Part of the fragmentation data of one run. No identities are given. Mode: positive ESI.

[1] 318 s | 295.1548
peaks <- data.frame(mz = c(89.9359, 123.0464, 139.1143, 160.1383, 208.0301, 214.1514, 237.1523, 265.1689, 275.2712, 280.2566),
  intensity = c(965, 881, 779, 830, 982, 830, 948, 999, 813, 897))

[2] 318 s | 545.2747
peaks <- data.frame(mz = c(91.0567, 221.1481, 317.2003, 362.2292, 409.2063, 425.1897, 431.3100, 476.4835, 484.2917, 543.0424),
  intensity = c(812, 812, 859, 843, 890, 890, 952, 999, 874, 937))

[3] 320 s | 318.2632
peaks <- data.frame(mz = c(111.0506, 125.0981, 135.0829, 240.1376, 254.2802, 264.2715, 282.2803, 283.2807, 300.2899, 301.2913),
  intensity = c(184, 184, 181, 178, 168, 213, 663, 207, 999, 353))

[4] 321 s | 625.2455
peaks <- data.frame(mz = c(155.1077, 220.0867, 221.0503, 259.0821, 270.2520, 395.0940, 405.3503, 538.6035, 580.5873, 623.3406),
  intensity = c(983, 812, 765, 765, 796, 983, 733, 999, 905, 952))

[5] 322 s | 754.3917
peaks <- data.frame(mz = c(94.0859, 155.1028, 199.1788, 272.2451, 437.1942, 438.1978, 439.1949, 534.3535, 751.5009, 752.7181),
  intensity = c(400, 370, 400, 429, 999, 503, 400, 370, 555, 496))

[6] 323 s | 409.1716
peaks <- data.frame(mz = c(95.0904, 130.9332, 179.0397, 207.1411, 256.0829, 353.1354, 364.1711, 365.1768, 393.1738, 407.2342),
  intensity = c(714, 614, 685, 871, 771, 628, 771, 757, 700, 999))

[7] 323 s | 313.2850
peaks <- data.frame(mz = c(127.1150, 155.0656, 155.1077, 165.1296, 194.1938, 217.1559, 261.2201, 268.2660, 269.2657, 295.1937),
  intensity = c(613, 559, 666, 586, 586, 586, 586, 613, 999, 493))

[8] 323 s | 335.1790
peaks <- data.frame(mz = c(223.1533, 235.0972, 243.2286, 255.1760, 272.9745, 291.1454, 293.9060, 324.1535, 333.1634, 333.2071),
  intensity = c(698, 714, 650, 698, 793, 682, 666, 682, 840, 999))

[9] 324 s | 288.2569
peaks <- data.frame(mz = c(111.0841, 168.8303, 193.9956, 196.9910, 245.1131, 252.2681, 268.2859, 270.2805, 271.2821, 285.2462),
  intensity = c(140, 122, 127, 136, 145, 240, 118, 999, 292, 118))

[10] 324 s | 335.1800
peaks <- data.frame(mz = c(121.0346, 211.1330, 244.9940, 247.0550, 263.0028, 277.1929, 302.1378, 314.1308, 333.1674, 333.2035),
  intensity = c(500, 500, 999, 533, 710, 666, 622, 599, 611, 699))

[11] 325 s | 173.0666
peaks <- data.frame(mz = c(130.0101, 132.0056, 148.0198, 155.9863, 158.1207, 171.0641, 171.1084),
  intensity = c(929, 666, 613, 929, 701, 701, 999))

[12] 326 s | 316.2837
peaks <- data.frame(mz = c(107.0850, 127.1105, 133.0641, 183.9893, 193.0998, 203.0680, 224.7764, 270.1407, 282.1320, 301.2183),
  intensity = c(722, 783, 707, 676, 738, 692, 768, 799, 999, 738))

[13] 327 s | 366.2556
peaks <- data.frame(mz = c(94.0472, 129.9035, 135.0897, 150.9641, 189.1022, 200.9182, 239.0561, 307.6633, 354.3779, 364.2126),
  intensity = c(707, 676, 753, 783, 999, 722, 799, 692, 799, 830))

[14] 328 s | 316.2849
peaks <- data.frame(mz = c(121.0739, 185.1194, 192.8205, 203.2069, 209.1653, 220.0836, 227.1158, 251.0974, 273.2177, 301.2202),
  intensity = c(643, 643, 575, 780, 752, 684, 999, 547, 616, 534))

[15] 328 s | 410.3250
peaks <- data.frame(mz = c(159.1187, 291.1553, 335.1597, 339.2310, 348.3215, 350.3319, 373.4046, 402.1747, 408.1880, 408.6988),
  intensity = c(999, 867, 792, 867, 792, 999, 848, 830, 830, 830))

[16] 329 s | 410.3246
peaks <- data.frame(mz = c(96.0515, 135.0781, 155.1075, 209.0789, 259.1684, 279.1744, 337.9454, 365.2615, 376.3144, 408.2373),
  intensity = c(652, 624, 638, 666, 610, 805, 610, 722, 652, 999))

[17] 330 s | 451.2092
peaks <- data.frame(mz = c(104.1195, 211.0577, 245.0257, 320.6582, 350.1047, 350.3022, 359.0917, 377.6664, 395.2599, 449.2440),
  intensity = c(760, 775, 716, 880, 731, 999, 731, 760, 790, 731))

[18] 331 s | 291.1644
peaks <- data.frame(mz = c(111.1135, 122.0988, 124.9076, 140.1442, 160.1344, 204.7589, 212.9878, 233.0842, 249.0013, 276.9841),
  intensity = c(244, 244, 169, 219, 999, 275, 194, 275, 319, 225))

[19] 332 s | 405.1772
peaks <- data.frame(mz = c(97.0665, 156.8874, 168.1431, 183.1372, 189.1186, 231.0741, 245.0694, 340.1407, 369.1786, 403.2332),
  intensity = c(696, 696, 820, 857, 714, 732, 999, 749, 910, 803))

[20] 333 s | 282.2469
peaks <- data.frame(mz = c(117.9887, 131.0106, 135.1176, 152.0077, 184.1730, 219.0752, 221.0504, 247.2460, 262.2504, 264.2710),
  intensity = c(566, 578, 554, 662, 638, 590, 590, 999, 638, 891))

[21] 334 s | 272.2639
peaks <- data.frame(mz = c(110.9060, 123.1192, 125.0591, 128.0659, 139.1494, 147.0819, 229.0821, 255.2364, 270.2422, 270.3157),
  intensity = c(349, 550, 341, 358, 316, 291, 375, 316, 358, 999))

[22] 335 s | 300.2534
peaks <- data.frame(mz = c(135.1269, 212.2103, 213.2059, 215.0698, 252.2703, 253.2815, 257.2627, 258.2646, 282.2775, 283.2858),
  intensity = c(84, 84, 76, 90, 77, 89, 81, 76, 999, 483))

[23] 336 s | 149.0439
peaks <- data.frame(mz = c(105.0352, 108.0697, 118.0644, 120.0971, 121.0324, 128.9571, 133.1101, 133.9634, 147.0972),
  intensity = c(778, 265, 691, 543, 617, 720, 999, 397, 778))

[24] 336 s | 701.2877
peaks <- data.frame(mz = c(142.0284, 209.1510, 293.2069, 395.2484, 414.3352, 425.1240, 594.7332, 639.5350, 668.0825, 699.3728),
  intensity = c(820, 791, 791, 806, 746, 775, 895, 955, 999, 880))

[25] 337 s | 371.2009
peaks <- data.frame(mz = c(111.0842, 203.1390, 255.2334, 255.2650, 268.2664, 282.0118, 285.0245, 337.2401, 362.9984, 368.6971),
  intensity = c(552, 572, 978, 562, 999, 593, 541, 520, 666, 541))

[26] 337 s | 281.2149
peaks <- data.frame(mz = c(99.0848, 163.1383, 195.0879, 220.9675, 223.0908, 233.0752, 246.2330, 251.1480, 278.9586, 279.2279),
  intensity = c(999, 897, 673, 816, 714, 959, 979, 918, 897, 897))

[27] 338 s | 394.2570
peaks <- data.frame(mz = c(130.0125, 139.0555, 164.0853, 256.1338, 289.0877, 289.1215, 311.1330, 326.1380, 386.7049, 392.2595),
  intensity = c(726, 696, 893, 787, 742, 787, 999, 923, 817, 772))

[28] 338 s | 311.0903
peaks <- data.frame(mz = c(97.0685, 118.1508, 141.0930, 142.9426, 162.1458, 254.1818, 270.0982, 296.2871, 309.1244, 309.2031),
  intensity = c(438, 342, 390, 999, 356, 349, 335, 417, 595, 431))

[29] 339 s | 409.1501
peaks <- data.frame(mz = c(109.0962, 117.9605, 163.1535, 164.1515, 171.0902, 224.2635, 323.6805, 406.7339, 407.2068, 409.1497),
  intensity = c(683, 899, 732, 683, 882, 882, 732, 999, 849, 799))

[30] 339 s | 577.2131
peaks <- data.frame(mz = c(124.0816, 133.1078, 142.9429, 211.1041, 311.1241, 312.1331, 338.1177, 403.2333, 497.2893, 575.3767),
  intensity = c(173, 185, 189, 181, 999, 319, 197, 208, 197, 271))

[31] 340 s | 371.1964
peaks <- data.frame(mz = c(177.0929, 195.1016, 210.8959, 217.1909, 255.2410, 262.1955, 268.2565, 284.3493, 348.1636, 357.1709),
  intensity = c(633, 633, 647, 703, 999, 886, 562, 689, 689, 562))

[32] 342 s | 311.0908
peaks <- data.frame(mz = c(98.9897, 113.0964, 133.0642, 144.9367, 175.0305, 193.1303, 245.0726, 251.1985, 290.8975, 309.2399),
  intensity = c(698, 730, 682, 698, 666, 698, 682, 682, 999, 761))

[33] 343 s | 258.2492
peaks <- data.frame(mz = c(117.0912, 137.0936, 196.9689, 221.1097, 223.0338, 226.1843, 234.9143, 239.2043, 241.2896, 256.3007),
  intensity = c(267, 257, 262, 237, 242, 262, 247, 257, 247, 999))

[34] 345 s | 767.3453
peaks <- data.frame(mz = c(241.1473, 457.2364, 546.3589, 555.3273, 672.7050, 693.6163, 720.5046, 737.5986, 761.3812, 764.4521),
  intensity = c(582, 626, 604, 571, 538, 615, 582, 604, 538, 999))

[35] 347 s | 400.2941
peaks <- data.frame(mz = c(125.1392, 184.0839, 194.0358, 287.1555, 315.1513, 331.0012, 379.3202, 381.0859, 398.1932, 398.3244),
  intensity = c(729, 661, 729, 770, 783, 837, 635, 635, 756, 999))

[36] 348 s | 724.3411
peaks <- data.frame(mz = c(190.1356, 223.1266, 317.2216, 320.9759, 354.2097, 365.2354, 411.1694, 591.7764, 602.7982, 721.4115),
  intensity = c(613, 556, 534, 624, 590, 761, 579, 579, 636, 999))

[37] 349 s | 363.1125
peaks <- data.frame(mz = c(95.0497, 177.1724, 242.0350, 289.1757, 293.2206, 315.1618, 316.2049, 325.2760, 361.2371, 363.1084),
  intensity = c(489, 520, 469, 438, 428, 459, 550, 428, 999, 469))

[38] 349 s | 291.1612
peaks <- data.frame(mz = c(75.9243, 137.1354, 141.1035, 144.0993, 160.1377, 163.1510, 193.1137, 217.1177, 231.2101, 274.1902),
  intensity = c(321, 327, 598, 327, 999, 339, 370, 351, 314, 314))

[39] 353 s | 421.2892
peaks <- data.frame(mz = c(135.0043, 267.0813, 268.0808, 297.2971, 313.1407, 328.6734, 329.9773, 373.1936, 418.3925, 419.2412),
  intensity = c(792, 775, 999, 913, 930, 706, 861, 827, 724, 999))

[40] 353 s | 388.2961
peaks <- data.frame(mz = c(164.1007, 219.1578, 226.2022, 269.1703, 269.2477, 270.2535, 302.1866, 327.2209, 386.3300, 386.3607),
  intensity = c(556, 738, 568, 749, 999, 783, 579, 590, 602, 659))

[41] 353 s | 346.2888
peaks <- data.frame(mz = c(94.0724, 257.2213, 276.2761, 291.1489, 310.3105, 310.3197, 326.3215, 328.3176, 329.3155, 335.2367),
  intensity = c(517, 470, 459, 506, 776, 494, 494, 999, 717, 659))

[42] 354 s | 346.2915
peaks <- data.frame(mz = c(175.9956, 181.0586, 213.1245, 219.9953, 266.1583, 289.1554, 289.1794, 295.0057, 328.3220, 329.3159),
  intensity = c(355, 405, 446, 330, 405, 322, 388, 339, 999, 396))

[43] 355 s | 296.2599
peaks <- data.frame(mz = c(133.0872, 160.1324, 161.1399, 173.1373, 177.1195, 201.0172, 265.0231, 277.1798, 279.2173, 281.2536),
  intensity = c(924, 829, 980, 999, 792, 829, 848, 811, 848, 829))

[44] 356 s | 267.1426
peaks <- data.frame(mz = c(98.9887, 131.0813, 140.0807, 211.1101, 221.1037, 221.1570, 223.0256, 223.2075, 254.1280, 265.1075),
  intensity = c(999, 561, 451, 402, 548, 646, 426, 597, 487, 561))

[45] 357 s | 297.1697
peaks <- data.frame(mz = c(102.8765, 111.0856, 127.1106, 133.0850, 151.1575, 153.0894, 167.0869, 240.1255, 255.2397, 275.2714),
  intensity = c(505, 558, 999, 548, 505, 526, 687, 472, 494, 472))

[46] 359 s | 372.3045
peaks <- data.frame(mz = c(135.1200, 193.9971, 209.9926, 211.0234, 268.2606, 282.2775, 304.3008, 329.1320, 336.3175, 352.1640),
  intensity = c(703, 851, 721, 795, 721, 999, 869, 980, 740, 851))

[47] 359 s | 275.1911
peaks <- data.frame(mz = c(90.1211, 105.0070, 113.0986, 123.1016, 162.9377, 183.1886, 201.0286, 201.1754, 249.0799, 273.1359),
  intensity = c(435, 386, 475, 603, 445, 999, 356, 415, 396, 396))

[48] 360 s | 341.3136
peaks <- data.frame(mz = c(106.0539, 177.9683, 185.0359, 185.1902, 211.2086, 245.1416, 266.1457, 296.3035, 323.2588, 339.2317),
  intensity = c(689, 603, 637, 861, 637, 620, 999, 844, 689, 792))

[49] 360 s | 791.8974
peaks <- data.frame(mz = c(143.1122, 299.1568, 417.2172, 435.2669, 457.2115, 469.2523, 772.1009, 783.4349, 787.6744, 789.4482),
  intensity = c(400, 464, 392, 364, 364, 371, 542, 364, 378, 999))

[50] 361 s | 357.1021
peaks <- data.frame(mz = c(131.9578, 139.1097, 186.1935, 296.2892, 301.0322, 313.1708, 314.1854, 338.3435, 355.1512, 355.2407),
  intensity = c(265, 265, 336, 291, 275, 408, 275, 423, 999, 449))

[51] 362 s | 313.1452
peaks <- data.frame(mz = c(150.0609, 156.0984, 187.1099, 209.0591, 257.0841, 261.2274, 266.2949, 298.3073, 311.1760, 311.2524),
  intensity = c(698, 745, 666, 919, 777, 999, 840, 682, 887, 602))

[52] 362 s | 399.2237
peaks <- data.frame(mz = c(93.0733, 217.1062, 221.1689, 296.2951, 297.2835, 337.2294, 357.1513, 358.1915, 375.1572, 397.2799),
  intensity = c(419, 476, 457, 733, 466, 409, 999, 419, 438, 466))

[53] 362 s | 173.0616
peaks <- data.frame(mz = c(137.1332, 155.0459, 155.9642, 170.9707, 171.0592),
  intensity = c(758, 241, 814, 666, 999))

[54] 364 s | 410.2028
peaks <- data.frame(mz = c(239.1457, 246.9832, 253.1422, 295.2648, 325.1433, 341.7985, 349.1376, 364.6841, 367.9142, 407.1918),
  intensity = c(783, 688, 715, 999, 742, 702, 661, 702, 823, 648))

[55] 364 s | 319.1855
peaks <- data.frame(mz = c(127.0545, 142.1233, 179.0983, 219.1077, 221.2191, 252.2184, 301.1080, 301.2082, 302.2176, 317.1436),
  intensity = c(999, 803, 856, 963, 856, 820, 928, 820, 678, 892))

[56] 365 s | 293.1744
peaks <- data.frame(mz = c(117.9606, 119.0243, 135.0436, 140.1043, 160.1363, 246.1395, 251.1733, 260.0956, 266.1649, 291.2779),
  intensity = c(366, 280, 280, 300, 999, 293, 293, 280, 346, 293))

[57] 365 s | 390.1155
peaks <- data.frame(mz = c(132.1176, 157.0521, 158.0714, 167.0354, 174.0971, 189.0668, 283.2644, 367.1448, 375.2186, 388.3459),
  intensity = c(379, 365, 408, 343, 357, 343, 387, 649, 350, 999))

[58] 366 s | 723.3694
peaks <- data.frame(mz = c(413.2624, 574.3270, 580.3237, 584.9933, 653.0034, 683.0737, 687.3926, 720.4002, 721.3572, 721.4205),
  intensity = c(561, 609, 599, 657, 561, 609, 590, 647, 552, 999))

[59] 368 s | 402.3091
peaks <- data.frame(mz = c(115.0457, 121.0873, 127.0456, 245.1414, 274.1993, 297.2982, 300.1868, 311.2256, 329.1573, 384.2240),
  intensity = c(861, 814, 737, 753, 799, 907, 737, 845, 999, 722))

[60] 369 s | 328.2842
peaks <- data.frame(mz = c(105.0784, 107.0543, 165.1298, 175.0623, 190.0012, 194.8907, 267.2245, 273.1259, 289.1488, 310.3094),
  intensity = c(174, 182, 201, 221, 233, 225, 205, 170, 186, 999))

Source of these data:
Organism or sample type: Homo sapiens
Instrument: maXis
Clinical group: healthy
Method: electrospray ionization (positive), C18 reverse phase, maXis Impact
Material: skin swab
Extract: ethanol-water (1:1)
Title: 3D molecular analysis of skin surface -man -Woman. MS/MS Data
